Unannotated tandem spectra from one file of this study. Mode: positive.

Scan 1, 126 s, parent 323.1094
323.110 | 100; 96.862 | 3; 86.097 | 1; 53.916 | 1

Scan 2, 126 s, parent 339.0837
339.084 | 100

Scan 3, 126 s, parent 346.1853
346.185 | 100

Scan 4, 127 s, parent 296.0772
296.077 | 100

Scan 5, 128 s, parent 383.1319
383.133 | 100; 96.863 | 3; 86.978 | 1; 176.937 | 1; 176.082 | 1

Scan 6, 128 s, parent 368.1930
322.151 | 100; 181.050 | 72; 277.093 | 56; 163.040 | 52; 315.049 | 44; 294.120 | 38; 299.075 | 34; 360.130 | 29; 340.162 | 23; 343.104 | 20; 368.193 | 16; 345.117 | 14; 307.170 | 14; 323.154 | 13; 360.152 | 10; 361.091 | 10; 365.086 | 8; 278.096 | 7; 182.054 | 7; 316.052 | 6; 295.123 | 6; 164.043 | 5; 161.082 | 5; 361.133 | 5; 300.078 | 4; 147.077 | 4; 303.051 | 4; 344.107 | 4

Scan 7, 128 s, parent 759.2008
759.201 | 100

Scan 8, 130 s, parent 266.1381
266.138 | 100

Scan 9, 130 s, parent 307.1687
307.169 | 100

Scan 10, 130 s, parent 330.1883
163.039 | 100; 181.049 | 92; 229.154 | 52; 318.154 | 39; 282.118 | 38; 266.138 | 29; 147.044 | 27; 138.055 | 24; 310.150 | 19; 325.091 | 16; 330.189 | 15; 205.097 | 15; 303.047 | 13; 265.091 | 12; 268.104 | 12; 307.168 | 11; 322.149 | 11; 312.128 | 10; 188.070 | 10; 164.042 | 10; 198.097 | 10; 182.053 | 10; 180.086 | 9; 295.128 | 9; 141.958 | 9; 287.073 | 8; 315.047 | 7; 314.207 | 7

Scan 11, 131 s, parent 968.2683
968.268 | 100

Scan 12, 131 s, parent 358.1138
358.114 | 100

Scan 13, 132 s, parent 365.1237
146.081 | 100; 163.039 | 12; 130.087 | 10; 360.129 | 7; 147.085 | 7; 181.050 | 6; 360.150 | 5; 325.092 | 5; 365.124 | 3; 190.050 | 2; 343.103 | 2; 138.055 | 2

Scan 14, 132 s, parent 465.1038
465.104 | 100

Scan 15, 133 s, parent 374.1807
96.862 | 100; 54.180 | 61; 161.123 | 48; 55.106 | 44; 212.093 | 43

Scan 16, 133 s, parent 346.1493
346.149 | 100

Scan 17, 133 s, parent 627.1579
627.158 | 100

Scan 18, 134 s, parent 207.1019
207.102 | 100

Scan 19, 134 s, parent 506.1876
506.188 | 100

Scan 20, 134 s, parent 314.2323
314.232 | 100

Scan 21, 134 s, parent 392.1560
392.156 | 100

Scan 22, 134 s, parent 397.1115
322.150 | 100; 277.092 | 42; 299.074 | 31; 294.119 | 28; 360.130 | 27; 315.048 | 24; 163.039 | 16; 323.154 | 15; 181.050 | 14; 325.093 | 12; 392.156 | 12; 397.111 | 8; 360.151 | 7; 278.096 | 5; 361.133 | 4; 365.085 | 4; 300.078 | 4; 343.104 | 3; 295.122 | 3; 316.052 | 3; 388.161 | 3; 282.119 | 3; 324.154 | 2; 180.087 | 2; 305.066 | 2; 138.055 | 2; 346.150 | 2; 326.096 | 2

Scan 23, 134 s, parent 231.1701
231.170 | 100

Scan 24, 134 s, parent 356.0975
356.097 | 100

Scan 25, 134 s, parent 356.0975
96.861 | 100; 163.040 | 25; 96.867 | 24; 164.043 | 23; 122.056 | 21; 239.941 | 21; 287.831 | 18; 241.883 | 17; 110.926 | 16

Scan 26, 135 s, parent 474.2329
314.232 | 100; 375.092 | 83; 315.236 | 19; 376.095 | 13; 163.039 | 11; 144.102 | 8; 420.150 | 6; 397.074 | 6; 127.039 | 4; 302.087 | 4; 413.048 | 4; 330.082 | 3; 377.097 | 3; 316.238 | 2; 181.049 | 2

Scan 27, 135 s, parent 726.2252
726.225 | 100

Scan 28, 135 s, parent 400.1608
400.161 | 100

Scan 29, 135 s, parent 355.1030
355.103 | 100

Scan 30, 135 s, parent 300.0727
300.073 | 100

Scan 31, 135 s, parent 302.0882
302.088 | 100

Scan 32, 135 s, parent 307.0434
307.043 | 100

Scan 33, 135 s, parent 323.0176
323.018 | 100

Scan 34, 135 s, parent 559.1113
559.111 | 100

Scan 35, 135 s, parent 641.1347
641.135 | 100

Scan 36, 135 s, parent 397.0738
397.074 | 100

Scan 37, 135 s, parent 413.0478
375.092 | 100; 314.232 | 62; 376.095 | 17; 163.039 | 14; 315.236 | 11; 355.102 | 11; 397.074 | 11; 144.102 | 7; 413.048 | 6; 127.039 | 4; 312.217 | 4; 377.098 | 3; 330.082 | 3; 302.087 | 3; 138.055 | 3; 181.049 | 2; 360.150 | 2

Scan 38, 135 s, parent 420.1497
420.150 | 100

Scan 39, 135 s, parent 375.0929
375.093 | 100

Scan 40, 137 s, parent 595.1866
595.187 | 100

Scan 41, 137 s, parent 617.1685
617.169 | 100

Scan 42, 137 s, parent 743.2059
743.206 | 100

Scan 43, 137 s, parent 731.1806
731.181 | 100

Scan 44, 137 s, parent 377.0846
377.085 | 100

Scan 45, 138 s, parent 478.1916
478.192 | 100

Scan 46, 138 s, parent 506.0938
322.151 | 100; 375.093 | 35; 315.049 | 34; 299.075 | 22; 355.103 | 20; 277.093 | 17; 323.154 | 14; 506.095 | 14; 397.075 | 12; 163.039 | 12; 360.151 | 11; 294.119 | 11; 146.082 | 8; 376.097 | 6; 130.087 | 6; 127.039 | 5; 413.049 | 5; 146.166 | 5; 289.093 | 5; 181.050 | 5; 365.107 | 4; 300.203 | 4; 360.130 | 4; 316.052 | 4; 158.962 | 4; 138.055 | 4; 141.959 | 3; 356.107 | 3

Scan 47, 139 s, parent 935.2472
935.247 | 100

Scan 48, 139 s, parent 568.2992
355.104 | 100; 322.151 | 70; 163.040 | 36; 360.131 | 27; 356.107 | 18; 277.093 | 17; 299.075 | 16; 315.049 | 13; 294.120 | 11; 323.155 | 10; 181.050 | 8; 400.162 | 7; 377.086 | 7; 568.299 | 6; 360.152 | 5; 361.134 | 4; 164.043 | 3; 422.240 | 3; 357.109 | 3; 365.086 | 3; 556.242 | 3; 165.055 | 2; 278.096 | 2; 300.078 | 2; 393.060 | 2

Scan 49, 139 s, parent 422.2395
422.240 | 100

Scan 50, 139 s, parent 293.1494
293.149 | 100

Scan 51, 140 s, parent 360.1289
360.129 | 100
